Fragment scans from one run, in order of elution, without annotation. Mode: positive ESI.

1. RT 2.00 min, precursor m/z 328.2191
**+++ [over 33%]** 185.165, 86.094
**++ [8 to 33%]** 268.113, 258.106, 244.171, 243.143, 230.110, 229.153, 227.077, 213.129, 199.102, 186.164, 183.140, 153.134, 147.115, 118.091, 117.075, 116.071, 110.066, 84.081, 72.076, 70.058

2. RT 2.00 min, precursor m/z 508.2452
**+++ [over 33%]** 508.252, 391.209, 227.114, 110.071
**++ [8 to 33%]** 437.216, 420.209, 419.203, 392.214, 254.150, 209.102, 156.078, 86.094
**+ [up to 8%]** 490.242, 401.191, 340.202, 237.100, 228.121, 215.137, 169.064, 111.072

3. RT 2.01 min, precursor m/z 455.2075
**+++ [over 33%]** 215.140
**++ [8 to 33%]** 245.118, 216.141, 211.143, 195.082
**+ [up to 8%]** 363.669, 354.166, 314.148, 301.157, 292.134, 274.730, 246.114, 244.138, 231.110, 217.120, 213.088, 209.096, 187.103, 169.137, 110.072, 84.040, 70.064

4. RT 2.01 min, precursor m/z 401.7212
**+++ [over 33%]** 244.137, 233.130
**++ [8 to 33%]** 396.259, 301.163, 299.215, 281.204, 264.173, 254.181, 247.142, 227.095, 215.137, 197.125, 182.131, 181.134, 175.084, 148.058, 147.079, 136.065, 130.048, 129.098, 120.080, 84.079

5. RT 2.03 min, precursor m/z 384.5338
**+++ [over 33%]** 266.124, 264.134, 259.135, 244.169, 235.114, 215.142, 196.059, 195.074, 185.094, 167.083, 155.090, 147.113, 110.071, 84.042
**++ [8 to 33%]** 363.175, 217.128, 211.145, 207.125, 178.048, 127.088, 102.052, 70.063

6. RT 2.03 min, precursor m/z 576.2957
**+++ [over 33%]** 314.172, 266.126, 229.155, 217.119
**++ [8 to 33%]** 514.281, 428.215, 405.721, 363.180, 354.177, 332.126, 331.158, 315.157, 312.192, 268.127, 259.141, 235.119, 226.122, 218.123, 185.092, 175.111, 166.064, 110.071

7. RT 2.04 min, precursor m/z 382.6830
**+++ [over 33%]** 266.124, 259.132, 244.164, 217.127, 196.062, 195.078, 167.082, 110.070
**++ [8 to 33%]** 363.178, 301.150, 286.171, 264.133, 249.092, 235.114, 226.153, 215.137, 207.126, 181.097, 178.050, 155.090, 147.114, 120.080

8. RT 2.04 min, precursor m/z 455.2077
**+++ [over 33%]** 215.140
**++ [8 to 33%]** 338.137, 302.143, 248.141, 235.114, 217.142, 181.106, 167.083
**+ [up to 8%]** 387.734, 341.265, 325.099, 311.217, 301.677, 292.125, 265.158, 245.125, 229.148, 199.113, 185.164, 162.112, 147.113, 116.070

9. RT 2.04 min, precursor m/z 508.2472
**+++ [over 33%]** 474.213, 363.172, 346.154, 328.179, 314.171, 266.123, 227.114, 217.119, 110.070
**++ [8 to 33%]** 508.250, 473.230, 419.202, 391.214, 345.172, 329.188, 246.116, 237.117, 235.122, 218.119, 209.096, 199.110, 191.083

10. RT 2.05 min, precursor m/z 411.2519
**+++ [over 33%]** 213.125
**++ [8 to 33%]** 215.145, 214.130, 171.145, 102.079
**+ [up to 8%]** 301.190, 281.169, 261.115, 249.123, 236.147, 231.120, 225.093, 202.092, 198.146, 197.159, 191.127, 169.126, 166.093, 164.077, 156.091, 116.077, 84.081

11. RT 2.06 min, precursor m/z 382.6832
**+++ [over 33%]** 266.125, 259.136, 244.164, 217.130, 215.140, 196.063, 195.081, 167.083, 147.113, 127.087, 110.071, 70.063
**++ [8 to 33%]** 272.158, 237.130, 226.154, 199.107, 183.148, 178.049, 155.090, 120.084, 102.055, 84.081

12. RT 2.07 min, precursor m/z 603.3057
**+++ [over 33%]** 244.130
**++ [8 to 33%]** 245.131, 197.128, 169.134
**+ [up to 8%]** 603.314, 407.188, 261.118, 233.132, 227.104, 147.076

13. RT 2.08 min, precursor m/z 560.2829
**+++ [over 33%]** 231.099, 217.118, 203.102
**++ [8 to 33%]** 330.198, 218.119, 199.107
**+ [up to 8%]** 329.214, 244.130, 230.152, 204.108, 187.070, 185.092

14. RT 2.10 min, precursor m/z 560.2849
**+++ [over 33%]** 231.097, 217.119, 203.103
**+ [up to 8%]** 330.203, 232.102, 218.122, 185.099, 168.064, 86.092

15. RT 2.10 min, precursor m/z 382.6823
**+++ [over 33%]** 266.125, 235.118, 215.139, 155.088, 110.070
**++ [8 to 33%]** 363.184, 337.173, 272.158, 259.131, 244.169, 232.136, 229.119, 226.159, 219.112, 185.164, 181.101, 147.113, 136.072, 127.081, 86.093, 84.040, 70.065

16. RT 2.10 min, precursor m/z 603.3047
**+++ [over 33%]** 244.131
**++ [8 to 33%]** 504.245, 490.234, 489.241, 407.190, 360.193, 326.176, 316.199, 261.119, 245.129, 234.131, 233.128, 227.103, 201.129, 197.130, 169.132, 147.078
**+ [up to 8%]** 569.296, 269.159, 202.110, 179.049, 138.080

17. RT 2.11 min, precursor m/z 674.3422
**+++ [over 33%]** 244.131
**++ [8 to 33%]** 504.246, 245.131, 233.129, 147.076
**+ [up to 8%]** 407.195, 268.166, 261.122, 227.103, 171.109

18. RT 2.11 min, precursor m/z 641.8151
**+++ [over 33%]** 380.169, 314.172, 269.097, 217.119
**++ [8 to 33%]** 631.267, 446.238, 434.221, 397.169, 391.183, 380.679, 366.178, 363.174, 315.164, 276.094, 244.138, 233.130, 230.120, 196.058, 183.149, 168.075, 86.094, 70.062

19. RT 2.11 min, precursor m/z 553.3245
**+++ [over 33%]** 244.130
**++ [8 to 33%]** 245.124, 212.139, 211.145, 201.125, 183.147, 147.073
**+ [up to 8%]** 440.244, 343.193, 326.206, 310.208, 264.212, 246.134, 229.155, 227.100, 199.104, 182.106, 181.067

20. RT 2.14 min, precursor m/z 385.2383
**+++ [over 33%]** 215.140, 155.081, 127.086
**++ [8 to 33%]** 272.161, 266.127, 259.133, 216.140, 110.072, 86.093, 70.062
**+ [up to 8%]** 301.153, 249.099, 235.129, 226.154, 219.137, 183.140, 181.091, 171.114, 156.090, 128.086, 84.081

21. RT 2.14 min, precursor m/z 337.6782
**+++ [over 33%]** 244.131, 233.127, 227.104, 171.112, 147.075, 143.119, 136.077
**++ [8 to 33%]** 281.202, 261.122, 247.125, 245.121, 234.129, 231.134, 226.118, 162.096, 130.047, 122.058, 115.083, 110.070, 72.082, 71.068, 70.063

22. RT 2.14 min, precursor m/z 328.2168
**+++ [over 33%]** 229.155, 215.141, 86.095
**++ [8 to 33%]** 320.130, 313.110, 244.125, 227.097, 224.100, 216.139, 201.070, 192.106, 185.167, 183.106, 180.075, 170.037, 169.132, 136.072, 129.100, 118.091, 110.070, 71.062, 70.061

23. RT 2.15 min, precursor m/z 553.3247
**+++ [over 33%]** 244.129
**++ [8 to 33%]** 326.201, 245.121, 211.145, 183.148, 147.075
**+ [up to 8%]** 343.193, 229.151, 227.101, 169.132, 148.074

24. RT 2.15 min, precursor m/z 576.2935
**+++ [over 33%]** 428.214, 419.721, 314.169, 302.154, 266.124, 245.131, 244.130, 217.129, 120.081
**++ [8 to 33%]** 530.304, 476.198, 460.235, 363.179, 315.153, 237.079, 235.122, 229.153, 227.125, 226.117, 214.184, 211.146, 201.127

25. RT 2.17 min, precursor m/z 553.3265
**+++ [over 33%]** 244.131
**++ [8 to 33%]** 245.129, 211.144, 183.150, 147.076
**+ [up to 8%]** 310.215, 227.102

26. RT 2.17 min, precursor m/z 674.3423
**+++ [over 33%]** 244.131
**++ [8 to 33%]** 268.164, 261.125, 245.129, 233.131
**+ [up to 8%]** 504.249, 407.184, 227.109, 147.077, 70.061

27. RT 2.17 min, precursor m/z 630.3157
**+++ [over 33%]** 244.130
**++ [8 to 33%]** 391.192, 245.129, 215.139, 147.076
**+ [up to 8%]** 415.215, 387.205, 385.239, 369.191, 240.135, 217.134

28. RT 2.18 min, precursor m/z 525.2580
**+++ [over 33%]** 244.130
**++ [8 to 33%]** 245.121, 227.101, 226.110, 169.139, 147.076
**+ [up to 8%]** 472.180, 436.199, 349.146, 314.182, 309.085, 259.131, 246.114, 229.155, 228.111, 181.104, 174.136, 170.055, 130.052, 115.083, 86.092, 84.050

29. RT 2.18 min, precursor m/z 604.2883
**+++ [over 33%]** 489.231, 360.189, 326.171, 261.122, 233.128, 227.100, 197.130, 169.136
**++ [8 to 33%]** 490.239, 461.234, 441.233, 361.207, 342.179, 327.170, 314.172, 262.123, 245.115, 244.134, 229.120, 228.101, 198.134, 136.076

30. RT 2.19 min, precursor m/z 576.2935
**+++ [over 33%]** 429.211, 428.214, 331.161, 314.175, 217.126, 211.145, 120.079
**++ [8 to 33%]** 405.726, 363.183, 315.161, 314.658, 266.130, 259.141, 249.103, 245.127, 244.130, 235.117, 229.149, 226.122, 183.148, 155.089, 110.072

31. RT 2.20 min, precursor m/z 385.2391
**+++ [over 33%]** 215.140, 155.081
**++ [8 to 33%]** 272.162, 266.124, 259.137, 255.137, 216.143, 127.090, 110.071, 86.096, 70.063
**+ [up to 8%]** 345.169, 249.093, 237.124, 226.153, 217.137, 211.142, 183.149, 171.113, 169.136, 101.071, 84.042

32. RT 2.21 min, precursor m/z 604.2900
**+++ [over 33%]** 489.233, 360.192, 326.171, 261.125, 233.128, 227.101, 197.128, 169.133
**++ [8 to 33%]** 490.238, 461.237, 441.235, 327.173, 262.129, 245.113, 234.131, 229.118, 170.131, 136.075
**+ [up to 8%]** 604.294, 361.192, 332.193, 228.108

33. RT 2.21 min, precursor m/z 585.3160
**+++ [over 33%]** 344.183, 227.103, 225.122, 199.111, 183.114
**++ [8 to 33%]** 486.264, 454.238, 372.191, 357.208, 345.188, 339.200, 338.133, 242.152, 229.120, 226.119, 215.141, 211.143, 198.125, 197.131, 169.130, 155.113, 148.057

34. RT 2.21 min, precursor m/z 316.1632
**+++ [over 33%]** 272.136
**++ [8 to 33%]** 255.108, 230.115, 200.153, 195.080, 194.088, 183.127, 155.120
**+ [up to 8%]** 283.185, 273.137, 256.113, 240.922, 227.114, 213.091, 212.982, 210.080, 201.132, 185.098, 157.112, 156.075, 114.094, 112.084

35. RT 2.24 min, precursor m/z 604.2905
**+++ [over 33%]** 489.236, 360.191, 326.171, 261.124, 233.128, 227.104, 197.128, 169.134, 136.075
**++ [8 to 33%]** 604.296, 490.237, 461.244, 442.245, 441.235, 361.197, 342.186, 327.178, 262.129, 245.114, 228.104, 137.077, 116.071

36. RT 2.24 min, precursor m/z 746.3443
**+++ [over 33%]** 682.359, 244.165, 217.134
**++ [8 to 33%]** 683.369, 503.187, 488.276, 475.199, 411.196, 356.123, 328.138, 259.077, 245.167, 226.153, 195.077
**+ [up to 8%]** 489.292, 476.192, 391.227, 243.146, 231.081, 218.135, 167.083, 147.111

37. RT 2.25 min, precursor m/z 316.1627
**+++ [over 33%]** 272.136, 201.126, 155.117
**++ [8 to 33%]** 255.114, 213.090, 200.148, 183.120, 169.126, 104.051
**+ [up to 8%]** 297.174, 283.150, 274.138, 273.152, 243.133, 241.050, 226.156, 163.145, 157.108, 156.124, 113.118, 112.107, 82.065

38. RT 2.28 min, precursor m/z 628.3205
**+++ [over 33%]** 415.217, 284.124, 155.083
**++ [8 to 33%]** 416.222, 315.175, 302.135, 261.140, 244.133, 243.137, 214.124, 197.126, 186.124
**+ [up to 8%]** 397.212, 383.222, 311.206, 300.159, 285.123, 230.115, 167.076, 147.075, 141.095, 127.086

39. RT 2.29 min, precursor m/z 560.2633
**+++ [over 33%]** 245.114
**++ [8 to 33%]** 392.174, 246.119, 217.132, 169.096, 141.102, 120.081
**+ [up to 8%]** 360.186, 346.115, 316.166, 298.150, 244.123, 229.158, 227.095, 218.134, 211.143, 148.058

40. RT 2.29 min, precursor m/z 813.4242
**+++ [over 33%]** 528.304, 318.165, 312.192, 217.122, 211.141, 183.152
**++ [8 to 33%]** 598.328, 597.328, 529.307, 499.254, 498.250, 397.208, 387.189, 383.195, 354.195, 319.169, 313.193, 294.185, 244.132, 228.162, 187.073, 171.113

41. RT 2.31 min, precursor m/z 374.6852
**+++ [over 33%]** 244.165, 217.133, 185.091, 167.081
**++ [8 to 33%]** 245.158, 233.099, 216.072, 168.084, 147.112, 130.086, 129.100, 120.080, 104.053
**+ [up to 8%]** 358.148, 300.169, 272.147, 248.138, 218.146, 201.122, 157.056, 139.089, 84.040

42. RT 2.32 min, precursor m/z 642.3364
**+++ [over 33%]** 472.239, 355.160, 226.120
**++ [8 to 33%]** 473.242, 455.212, 375.185, 357.176, 356.160, 244.130, 229.119, 227.120, 198.123, 115.088
**+ [up to 8%]** 525.267, 474.249, 454.229, 413.240, 314.169, 258.109, 217.118, 143.122, 70.064

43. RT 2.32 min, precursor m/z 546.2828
**+++ [over 33%]** 286.178, 261.127, 233.127, 211.145, 183.148
**++ [8 to 33%]** 482.780, 478.281, 346.661, 334.685, 313.113, 262.136, 244.134, 235.148, 234.130, 229.147, 221.114, 212.146, 189.124, 186.123, 184.151, 136.076, 70.059

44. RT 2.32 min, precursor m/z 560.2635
**+++ [over 33%]** 245.116
**++ [8 to 33%]** 316.166, 244.130, 229.153, 217.135, 169.096, 141.104
**+ [up to 8%]** 392.179, 360.183, 263.137, 246.114, 231.120, 227.108, 203.099, 184.108, 170.099, 157.099, 148.061

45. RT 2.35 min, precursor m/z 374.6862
**+++ [over 33%]** 244.166, 217.135, 185.092, 167.081
**++ [8 to 33%]** 233.094, 147.114, 129.102, 120.081, 104.051, 102.054, 84.049
**+ [up to 8%]** 245.155, 226.155, 218.141, 168.081, 140.070, 139.085, 130.084, 122.062, 94.064, 84.071, 70.063

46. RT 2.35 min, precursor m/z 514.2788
**+++ [over 33%]** 229.155
**++ [8 to 33%]** 230.157, 187.069, 159.077

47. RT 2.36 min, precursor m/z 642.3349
**+++ [over 33%]** 472.241, 413.241, 229.153, 226.122
**++ [8 to 33%]** 496.262, 473.242, 455.210, 414.245, 383.191, 375.185, 355.168, 267.113, 263.138, 246.127, 230.120, 227.125, 215.135, 198.119, 183.137, 155.094, 119.090, 115.083

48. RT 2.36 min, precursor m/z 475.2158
**+++ [over 33%]** 229.155
**++ [8 to 33%]** 230.158, 219.080, 171.076

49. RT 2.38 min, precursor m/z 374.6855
**+++ [over 33%]** 244.167, 233.097, 217.135, 167.082, 147.114, 120.081
**++ [8 to 33%]** 320.689, 245.160, 243.130, 229.157, 226.161, 188.072, 185.092, 181.101, 168.086, 140.070, 139.087, 130.082, 103.078, 102.054, 86.097, 84.040

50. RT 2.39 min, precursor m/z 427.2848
**+++ [over 33%]** 215.140, 211.142, 183.151, 169.131
**++ [8 to 33%]** 326.210, 285.188, 284.121, 216.142, 197.132, 185.166, 184.140, 167.084, 145.049, 120.075, 70.063
**+ [up to 8%]** 310.212, 245.125, 212.141, 186.136, 185.095, 126.054, 116.065

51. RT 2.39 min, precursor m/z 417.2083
**+++ [over 33%]** 217.136, 155.079, 127.088
**++ [8 to 33%]** 395.187, 392.252, 358.162, 338.192, 304.685, 297.122, 274.160, 252.130, 249.082, 229.153, 218.138, 179.100, 172.112, 156.086, 120.082, 70.057
**+ [up to 8%]** 284.127, 252.059, 228.096

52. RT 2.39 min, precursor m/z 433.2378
**+++ [over 33%]** 263.141
**++ [8 to 33%]** 372.277, 264.145, 229.151, 216.122, 110.065, 70.062
**+ [up to 8%]** 385.140, 356.196, 327.101, 315.222, 265.158, 253.128, 246.164, 235.110, 211.199, 166.076, 148.112, 143.112, 116.070, 102.085, 86.091

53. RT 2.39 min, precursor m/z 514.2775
**+++ [over 33%]** 229.155
**++ [8 to 33%]** 415.708, 343.192, 299.217, 270.132, 267.117, 230.165, 224.119, 215.131, 214.127, 213.121, 212.115, 211.125, 184.113, 183.149, 181.110, 168.074, 159.072, 157.080, 156.083, 154.082, 84.075

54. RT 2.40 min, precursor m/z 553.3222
**+++ [over 33%]** 229.155
**++ [8 to 33%]** 553.329, 440.250, 343.201, 326.201, 325.188, 309.143, 308.161, 307.183, 267.135, 239.142, 230.154, 212.104, 211.145, 184.108, 183.149
**+ [up to 8%]** 536.298, 327.212, 244.129, 213.115, 195.080, 167.083

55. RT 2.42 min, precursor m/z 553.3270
**+++ [over 33%]** 229.154
**++ [8 to 33%]** 440.248, 343.200, 325.186, 309.147, 267.132, 230.158, 212.104, 211.143, 184.108, 183.149, 167.079
**+ [up to 8%]** 326.191, 308.164, 239.139, 195.081, 86.096

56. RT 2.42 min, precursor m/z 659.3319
**+++ [over 33%]** 245.115
**++ [8 to 33%]** 489.233, 268.168, 246.118, 217.133

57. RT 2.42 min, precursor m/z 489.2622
**+++ [over 33%]** 233.128, 229.155, 211.145
**++ [8 to 33%]** 279.135, 263.142, 262.125, 261.121, 245.132, 235.143, 234.134, 201.125, 183.148, 136.076, 120.079, 116.070, 70.063
**+ [up to 8%]** 376.178, 264.141, 230.154, 217.130, 209.088, 86.095

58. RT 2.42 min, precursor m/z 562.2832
**+++ [over 33%]** 229.155
**++ [8 to 33%]** 230.159, 203.101, 185.092
**+ [up to 8%]** 360.195, 175.109

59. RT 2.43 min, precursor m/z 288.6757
**+++ [over 33%]** 223.157, 178.132, 110.071
**++ [8 to 33%]** 251.148, 224.164, 206.127, 116.070, 70.064
**+ [up to 8%]** 252.151, 234.120, 192.124, 179.135, 155.097, 129.107, 111.069

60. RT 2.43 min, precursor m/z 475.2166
**+++ [over 33%]** 229.152, 219.080, 171.079
**++ [8 to 33%]** 365.665, 331.682, 263.137, 244.160, 238.080, 231.168, 230.161, 187.112, 155.121, 70.061
**+ [up to 8%]** 386.391, 298.101, 245.118, 236.137, 185.155, 185.077, 156.083, 110.072, 74.054

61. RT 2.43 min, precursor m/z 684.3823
**+++ [over 33%]** 356.217, 243.134, 230.115
**++ [8 to 33%]** 357.220, 244.138, 231.115, 215.138
**+ [up to 8%]** 455.282, 427.285, 342.204, 329.184, 213.088

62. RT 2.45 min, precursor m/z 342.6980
**+++ [over 33%]** 243.133, 215.138, 213.087, 86.094
**++ [8 to 33%]** 339.706, 311.195, 299.136, 244.140, 230.112, 228.048, 216.137, 214.097, 211.140, 197.126, 185.168, 183.141, 147.075, 84.040
**+ [up to 8%]** 198.125, 181.093, 140.139, 95.061

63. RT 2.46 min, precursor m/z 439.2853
**+++ [over 33%]** 326.209, 229.154, 211.145, 183.148
**++ [8 to 33%]** 327.211, 230.158
**+ [up to 8%]** 231.158, 213.115, 184.155, 126.055, 98.060, 86.094, 70.063

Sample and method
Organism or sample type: Pseudomonas aeruginosa
MS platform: microTOF LC
Extract: ethyl acetate/methanol
Genotype: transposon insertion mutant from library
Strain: PA14
Data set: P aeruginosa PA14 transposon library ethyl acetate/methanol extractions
